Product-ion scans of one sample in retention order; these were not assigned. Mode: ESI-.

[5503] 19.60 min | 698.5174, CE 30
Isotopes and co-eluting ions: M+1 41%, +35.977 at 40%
253.2174 (1.000);
277.2175 (0.120);
281.2487 (0.047);
462.2987 (0.051)

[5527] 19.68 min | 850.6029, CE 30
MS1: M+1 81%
61.0053 (0.062);
108.0956 (0.059);
128.0271 (0.067);
152.9966 (0.152);
168.0440 (0.091);
183.0382 (0.064);
203.9570 (0.065);
229.1969 (0.086);
241.0122 (0.122);
269.2491 (0.113);
269.8009 (0.068);
270.2521 (0.072);
281.2493 (0.089);
283.2435 (0.480);
290.2429 (0.067);
327.2329 (1.000);
329.2483 (0.091);
414.9437 (0.068);
462.3354 (0.126);
480.3477 (0.340);
527.3101 (0.065);
534.6499 (0.086);
545.7454 (0.068);
623.6703 (0.125);
666.8706 (0.074);
717.8975 (0.078);
751.3665 (0.078)

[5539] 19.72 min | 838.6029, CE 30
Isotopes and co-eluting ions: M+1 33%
62.0525 (0.030);
72.0831 (0.032);
78.8769 (0.031);
78.9595 (0.038);
80.8746 (0.034);
152.9967 (0.149);
255.2328 (0.271);
281.2484 (0.068);
283.2643 (0.036);
303.2333 (0.480);
305.2486 (1.000);
306.2512 (0.037);
329.2492 (0.383);
333.2798 (0.063);
361.3111 (0.070);
365.9562 (0.033);
404.4321 (0.031);
490.3318 (0.074);
574.5647 (0.040);
596.0803 (0.041);
608.0636 (0.034)

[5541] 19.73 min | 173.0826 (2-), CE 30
57.0343 (0.067);
59.0136 (0.114);
71.0139 (0.018);
73.0296 (0.034);
83.0507 (0.049);
85.0300 (0.137);
85.0664 (0.035);
87.0094 (0.173);
97.2599 (0.056);
97.2634 (0.050);
99.0462 (0.019);
111.0461 (0.157);
111.0825 (0.767);
112.0859 (0.020);
115.0410 (0.048);
129.0203 (0.031);
129.0568 (0.225);
129.0931 (0.115);
145.0515 (0.051);
152.9977 (0.018);
155.0359 (0.264);
155.0722 (0.015);
173.0826 (1.000)

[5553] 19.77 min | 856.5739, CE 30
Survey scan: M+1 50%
86.8737 (0.020);
112.9867 (1.000);
115.0349 (0.022);
174.0574 (0.023);
228.0360 (0.030);
231.7641 (0.020);
239.1259 (0.020);
279.2324 (0.029);
332.2679 (0.027);
499.7069 (0.023);
531.1463 (0.021);
537.5541 (0.020);
607.4940 (0.024);
614.4374 (0.023);
703.9023 (0.020);
712.8596 (0.023);
806.8300 (0.022)

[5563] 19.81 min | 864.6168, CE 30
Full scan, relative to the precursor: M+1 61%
61.0836 (0.031);
65.9390 (0.025);
74.9681 (0.025);
117.0886 (0.025);
149.9939 (0.029);
152.9967 (0.045);
197.0176 (0.025);
198.7726 (0.026);
267.2329 (0.040);
269.2476 (0.035);
311.2745 (0.118);
329.2487 (0.245);
355.2646 (1.000);
356.2682 (0.041);
377.2451 (0.038);
448.3202 (0.034);
466.3301 (0.207);
501.5920 (0.032);
591.9034 (0.030);
622.8975 (0.029);
856.0645 (0.029)

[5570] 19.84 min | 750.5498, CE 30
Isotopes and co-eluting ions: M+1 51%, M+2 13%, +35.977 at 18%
59.0136 (0.025);
140.0128 (0.023);
285.2588 (0.098);
303.2331 (0.157);
329.2487 (1.000);
330.2523 (0.039);
420.2887 (0.071);
438.2993 (0.174);
464.3152 (0.024)

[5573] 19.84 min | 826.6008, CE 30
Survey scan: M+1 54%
259.2433 (0.028);
272.8069 (0.022);
303.2331 (1.000);
304.2359 (0.031);
427.3415 (0.022);
462.3369 (0.024);
480.3446 (0.132);
703.6272 (0.021);
771.3279 (0.020)

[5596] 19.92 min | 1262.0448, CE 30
259.2428 (0.097);
303.2331 (1.000);
304.2366 (0.042);
420.2886 (0.064);
438.2993 (0.182);
724.5309 (0.031)

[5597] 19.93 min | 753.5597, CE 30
59.0137 (0.033);
68.9069 (0.276);
140.0129 (0.043);
199.0175 (0.027);
279.2328 (0.126);
281.2490 (0.039);
285.2581 (0.054);
286.2623 (0.052);
287.2659 (0.036);
288.1328 (0.028);
295.2640 (0.068);
329.2489 (0.577);
330.2522 (1.000);
331.2550 (0.873);
332.2588 (0.382);
357.4364 (0.028);
398.4577 (0.029);
421.2935 (0.051);
422.2975 (0.033);
438.3009 (0.032);
439.3025 (0.141);
440.3045 (0.194);
441.3087 (0.057);
479.8334 (0.033);
543.4791 (0.027);
605.2856 (0.029);
710.0967 (0.028);
721.0481 (0.027)

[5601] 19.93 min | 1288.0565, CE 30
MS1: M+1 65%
231.2121 (0.021);
285.2584 (0.074);
329.2488 (1.000);
330.2523 (0.041);
420.2887 (0.069);
438.2995 (0.160);
750.5496 (0.066)

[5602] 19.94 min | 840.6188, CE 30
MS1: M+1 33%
281.2488 (0.087);
305.2488 (1.000);
306.2521 (0.058);
474.3347 (0.025);
492.3450 (0.051)

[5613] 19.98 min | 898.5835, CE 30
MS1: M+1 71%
112.9867 (1.000);
281.2492 (0.024)

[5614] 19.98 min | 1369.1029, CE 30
168.0439 (0.026);
253.2173 (0.028);
281.2486 (1.000);
282.2520 (0.264);
506.3256 (0.037);
770.5735 (0.031);
771.5770 (0.048)

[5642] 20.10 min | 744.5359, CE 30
168.0439 (0.050);
224.0696 (0.031);
255.2331 (0.768);
281.2487 (1.000);
282.2517 (0.020)

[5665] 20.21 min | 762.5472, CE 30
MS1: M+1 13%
71.0407 (0.025);
89.8934 (0.024);
152.9966 (0.029);
190.8298 (0.021);
196.8841 (0.021);
219.2626 (0.024);
227.9528 (0.022);
229.1964 (0.053);
253.2176 (1.000);
255.2336 (0.053);
281.2485 (0.098);
282.2519 (0.048);
283.2432 (0.197);
295.2643 (0.223);
296.2679 (0.145);
303.2328 (0.120);
327.2334 (0.237);
329.2491 (0.114);
434.3048 (0.034);
452.3156 (0.195);
464.9027 (0.025);
466.3293 (0.037);
604.1876 (0.031);
730.3734 (0.025);
732.8715 (0.023)

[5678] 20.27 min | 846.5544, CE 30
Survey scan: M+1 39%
112.9867 (1.000);
255.2335 (0.033)

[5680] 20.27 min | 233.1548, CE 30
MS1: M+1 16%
83.0507 (0.017);
233.1549 (1.000)

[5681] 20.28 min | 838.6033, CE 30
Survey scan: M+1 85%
78.9594 (0.037);
152.9967 (0.070);
168.0438 (0.024);
234.9002 (0.022);
283.2645 (0.182);
287.2747 (0.021);
331.2645 (1.000);
332.2684 (0.068);
419.2593 (0.021);
464.3148 (0.113)

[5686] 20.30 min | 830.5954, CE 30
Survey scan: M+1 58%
78.9594 (0.024);
168.0439 (0.073);
224.0697 (0.046);
253.2175 (0.060);
255.2331 (1.000);
256.2365 (0.031);
279.2332 (0.021);
281.2486 (0.789);
282.2520 (0.020);
307.2644 (0.848);
308.2673 (0.029);
309.2796 (0.028)

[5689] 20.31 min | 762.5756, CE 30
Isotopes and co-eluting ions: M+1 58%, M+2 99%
253.2175 (1.000);
303.2331 (0.108);
327.2339 (0.022);
448.3194 (0.037);
466.3298 (0.080)

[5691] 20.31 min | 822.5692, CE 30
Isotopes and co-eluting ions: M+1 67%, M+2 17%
61.9881 (0.063);
78.9594 (0.385);
89.0250 (0.025);
329.2483 (0.021);
405.2780 (1.000);
406.2804 (0.061);
423.2886 (0.224)

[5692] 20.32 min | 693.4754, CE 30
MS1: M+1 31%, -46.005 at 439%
78.9594 (0.133);
114.9512 (0.102);
137.1149 (0.093);
147.0587 (0.127);
152.9967 (0.236);
224.1879 (0.106);
255.2332 (1.000);
363.0515 (0.115);
391.2232 (0.126);
456.9417 (0.106);
483.8532 (0.106);
592.0724 (0.112);
647.1628 (0.128)

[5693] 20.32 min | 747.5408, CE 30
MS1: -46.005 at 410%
78.9593 (0.790);
129.1111 (0.072);
152.9965 (0.129);
254.1109 (0.086);
255.2326 (0.327);
281.2485 (0.322);
283.2648 (0.194);
377.2464 (1.000);
378.2498 (0.879);
403.2620 (0.151);
404.2645 (0.116);
417.7449 (0.076);
444.7026 (0.082)

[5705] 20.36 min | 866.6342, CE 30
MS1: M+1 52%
287.2746 (0.031);
331.2644 (1.000);
332.2676 (0.037);
474.3343 (0.047);
492.3461 (0.104)

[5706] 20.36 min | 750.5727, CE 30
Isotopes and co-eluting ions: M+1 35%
227.2020 (0.045);
241.2176 (1.000);
255.2331 (0.196);
301.2172 (0.034);
305.2487 (0.100);
329.2491 (0.040);
448.3196 (0.037);
466.3304 (0.066);
690.5484 (0.020)

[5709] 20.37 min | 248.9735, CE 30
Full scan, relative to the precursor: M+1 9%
97.2627 (0.027);
248.9734 (1.000)

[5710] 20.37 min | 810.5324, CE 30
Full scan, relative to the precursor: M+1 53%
140.0127 (0.032);
281.2487 (1.000)

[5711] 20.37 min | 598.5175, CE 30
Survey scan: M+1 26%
52.9034 (0.032);
61.9882 (1.000);
74.0252 (0.036);
129.9923 (0.034);
161.1472 (0.035);
569.2274 (0.044);
571.4624 (0.035);
571.6134 (0.036)

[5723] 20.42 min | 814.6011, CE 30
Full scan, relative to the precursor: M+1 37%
78.9594 (0.021);
86.1125 (0.020);
192.1203 (0.020);
208.8820 (0.021);
255.2329 (0.026);
279.2319 (0.029);
305.2487 (1.000);
306.2516 (0.025);
371.2661 (0.022);
385.0796 (0.025);
438.8255 (0.023);
445.3251 (0.023);
448.3224 (0.026);
466.3301 (0.039);
504.0567 (0.020);
601.3770 (0.020);
607.4990 (0.028)

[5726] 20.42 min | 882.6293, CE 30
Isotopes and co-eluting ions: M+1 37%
168.0442 (0.041);
224.0693 (0.028);
253.2167 (0.082);
255.2331 (0.022);
279.2330 (0.151);
281.2487 (1.000);
282.2517 (0.038);
307.2639 (0.108);
333.2801 (0.633);
334.2819 (0.022);
335.2957 (0.037);
361.3109 (0.070);
367.2741 (0.021)

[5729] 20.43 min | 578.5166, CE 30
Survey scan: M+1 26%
63.9021 (0.725);
105.0318 (0.907);
145.8952 (0.832);
162.1503 (0.902);
253.1791 (0.905);
339.6657 (1.000);
511.4152 (0.964)

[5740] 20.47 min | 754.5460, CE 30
68.9542 (0.047);
90.9023 (0.045);
91.1057 (0.045);
115.0493 (0.048);
140.0126 (0.088);
142.8201 (0.053);
150.1003 (0.056);
196.0381 (0.066);
196.2466 (0.057);
244.1166 (0.057);
255.2329 (0.265);
262.0011 (0.055);
269.2486 (0.267);
305.2491 (1.000);
306.2522 (0.271);
316.0575 (0.056);
319.2646 (0.468);
479.4989 (0.065);
505.3857 (0.055);
629.5339 (0.056)

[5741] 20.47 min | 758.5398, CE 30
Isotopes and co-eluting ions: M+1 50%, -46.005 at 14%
78.9593 (0.022);
152.9968 (0.036);
168.0073 (0.035);
255.2332 (0.321);
269.2479 (0.038);
281.2484 (0.050);
295.2643 (1.000)

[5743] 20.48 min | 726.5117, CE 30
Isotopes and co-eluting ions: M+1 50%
135.9814 (0.045);
255.2331 (0.386);
279.2327 (0.027);
295.2643 (1.000);
296.2679 (0.030);
305.2505 (0.030);
306.2523 (0.025);
726.5123 (0.033)

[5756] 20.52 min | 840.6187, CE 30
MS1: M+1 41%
78.9593 (0.065);
152.9967 (0.118);
283.2643 (0.119);
284.2678 (0.111);
285.2709 (0.046);
287.2743 (0.034);
305.2489 (0.030);
331.2645 (1.000);
332.2677 (0.067);
448.3201 (0.036);
466.3304 (0.102)

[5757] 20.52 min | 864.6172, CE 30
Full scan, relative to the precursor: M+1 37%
73.0190 (0.022);
152.9968 (0.103);
175.8474 (0.023);
206.0245 (0.025);
229.1968 (0.029);
229.7459 (0.021);
281.2485 (0.040);
283.2431 (0.541);
283.2642 (0.095);
303.2339 (0.027);
327.2331 (1.000);
357.2794 (0.048);
405.2781 (0.040);
476.3521 (0.053);
494.3619 (0.449)

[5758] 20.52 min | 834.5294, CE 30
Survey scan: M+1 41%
78.9594 (0.026);
140.0127 (0.087);
196.0388 (0.066);
259.2428 (0.121);
279.2326 (0.021);
280.2366 (0.085);
281.2399 (0.028);
283.2644 (0.588);
284.2675 (0.035);
303.2331 (1.000);
304.2367 (0.035);
480.3083 (0.031)

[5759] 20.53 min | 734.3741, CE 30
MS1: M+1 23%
53.0696 (0.646);
69.9685 (0.686);
79.9877 (0.797);
82.9511 (0.754);
345.2262 (1.000);
559.8832 (0.756);
637.0346 (0.797);
646.5280 (0.806);
663.1776 (0.958)

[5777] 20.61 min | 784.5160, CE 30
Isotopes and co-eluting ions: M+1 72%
140.0127 (0.034);
253.2173 (0.071);
255.2330 (0.419);
281.2487 (1.000);
282.2527 (0.027);
452.2773 (0.032)

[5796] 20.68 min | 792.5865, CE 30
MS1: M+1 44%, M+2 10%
78.9593 (0.021);
168.0439 (0.041);
224.0696 (0.026);
241.2176 (0.031);
255.2331 (0.802);
256.2368 (0.020);
269.2485 (1.000);
270.2520 (0.035);
283.2643 (0.113);
329.2488 (0.140);
480.3094 (0.034)

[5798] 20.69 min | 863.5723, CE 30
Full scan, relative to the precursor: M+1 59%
78.9594 (0.203);
152.9967 (0.401);
223.0018 (0.301);
241.0122 (1.000);
255.2330 (0.812);
259.0221 (0.116);
281.2486 (0.380);
283.2644 (0.439);
297.0379 (0.123);
309.2801 (0.983);
310.2834 (0.020);
391.2244 (0.082);
417.2428 (0.024);
419.2575 (0.152);
445.2730 (0.189);
553.2769 (0.071);
579.2952 (0.023);
581.3122 (0.087);
607.3267 (0.091);
616.3579 (0.021);
814.9520 (0.021);
863.5715 (0.300)

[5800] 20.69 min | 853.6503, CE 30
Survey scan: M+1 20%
78.9593 (0.332);
116.1525 (0.035);
128.0796 (0.038);
168.0439 (1.000);
177.8664 (0.033);
181.0545 (0.039);
197.0780 (0.035);
231.2143 (0.032);
271.8224 (0.033);
281.2495 (0.049);
331.2649 (0.055);
353.8961 (0.035);
418.8947 (0.045);
421.0615 (0.037);
470.9131 (0.035);
562.6742 (0.042);
793.6270 (0.642);
794.6349 (0.048)

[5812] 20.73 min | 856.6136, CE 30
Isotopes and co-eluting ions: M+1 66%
78.9592 (0.025);
168.0436 (0.089);
224.0696 (0.027);
255.2331 (0.975);
279.2331 (0.071);
281.2487 (0.073);
283.2644 (0.424);
305.2488 (1.000);
306.2526 (0.056);
307.2643 (0.058);
333.2801 (0.448);
334.2843 (0.022);
508.3393 (0.020)

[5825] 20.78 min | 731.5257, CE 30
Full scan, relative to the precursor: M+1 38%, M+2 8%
106.8602 (0.020);
140.9967 (0.031);
255.2331 (0.438);
267.2334 (0.034);
269.2487 (0.033);
270.2515 (0.071);
281.2491 (0.037);
282.2524 (0.025);
295.2644 (1.000);
296.2678 (0.039);
453.2620 (0.022);
620.7604 (0.022)

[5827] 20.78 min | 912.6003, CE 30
73.9713 (0.041);
78.8835 (0.042);
111.9580 (0.042);
112.9867 (1.000);
141.1503 (0.039);
162.9966 (0.039);
251.0338 (0.042);
267.9615 (0.043);
281.2481 (0.052);
303.2329 (0.184);
311.2951 (0.098);
357.9542 (0.047);
640.1717 (0.048);
897.3395 (0.051)

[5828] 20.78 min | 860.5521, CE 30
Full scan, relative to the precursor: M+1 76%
84.0173 (0.020);
112.9867 (0.119);
129.1610 (0.023);
146.0258 (0.094);
243.9634 (0.022);
255.2330 (0.443);
267.2336 (0.031);
270.0175 (0.032);
295.2643 (1.000);
296.2675 (0.038);
343.7363 (0.031);
564.2758 (0.029);
635.6567 (0.027);
813.4910 (0.026);
818.4741 (0.024)

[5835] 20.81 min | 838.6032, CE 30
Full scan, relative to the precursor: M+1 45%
59.0136 (0.031);
78.9593 (0.033);
115.9216 (0.047);
152.9967 (0.038);
168.0436 (0.034);
224.0696 (0.040);
259.2431 (0.099);
283.2642 (0.058);
303.2332 (1.000);
304.2363 (0.055);
474.3354 (0.057);
492.3463 (0.142)

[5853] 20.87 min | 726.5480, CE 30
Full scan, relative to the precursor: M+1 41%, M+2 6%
59.0136 (0.030);
78.9594 (0.023);
89.0251 (0.026);
101.0254 (0.021);
277.2176 (0.028);
305.2488 (1.000);
306.2523 (0.086);
307.2554 (0.025);
420.2884 (0.040);
438.2992 (0.074)

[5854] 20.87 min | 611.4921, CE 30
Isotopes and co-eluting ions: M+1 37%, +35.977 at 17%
89.0001 (0.750);
187.8062 (1.000);
216.1359 (0.732);
276.3217 (0.836);
481.6636 (0.936)

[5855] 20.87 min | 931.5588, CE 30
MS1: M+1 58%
78.9593 (0.075);
152.9966 (0.275);
176.7940 (0.034);
223.0016 (0.223);
241.0123 (0.783);
259.0226 (0.051);
275.0221 (0.033);
281.2487 (0.904);
283.2642 (1.000);
293.0716 (0.036);
297.0382 (0.061);
298.7372 (0.033);
374.9312 (0.039);
417.2417 (0.039);
419.2570 (0.391);
550.9965 (0.032);
558.5583 (0.032);
579.2946 (0.045);
581.3094 (0.362);
599.3200 (0.038);
748.1478 (0.037);
863.5716 (0.888);
864.5760 (0.069);
880.3489 (0.035);
918.2134 (0.035)

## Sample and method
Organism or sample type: Homo sapiens
Mass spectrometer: Thermo Q Exactive Orbitrap
Preparation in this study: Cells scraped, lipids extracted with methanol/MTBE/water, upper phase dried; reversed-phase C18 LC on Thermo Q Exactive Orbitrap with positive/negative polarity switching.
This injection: strain: MiaPaCa-2; material: pancreatic cancer cells; extract: methanol/MTBE/water lipid extraction (upper MTBE phase); chromatography: Reversed phase; Cadenza CD-C18 HPLC column (3.0 μm) 2.0 mm i.d. x 150 mm length (Imtakt, CD025)
Study: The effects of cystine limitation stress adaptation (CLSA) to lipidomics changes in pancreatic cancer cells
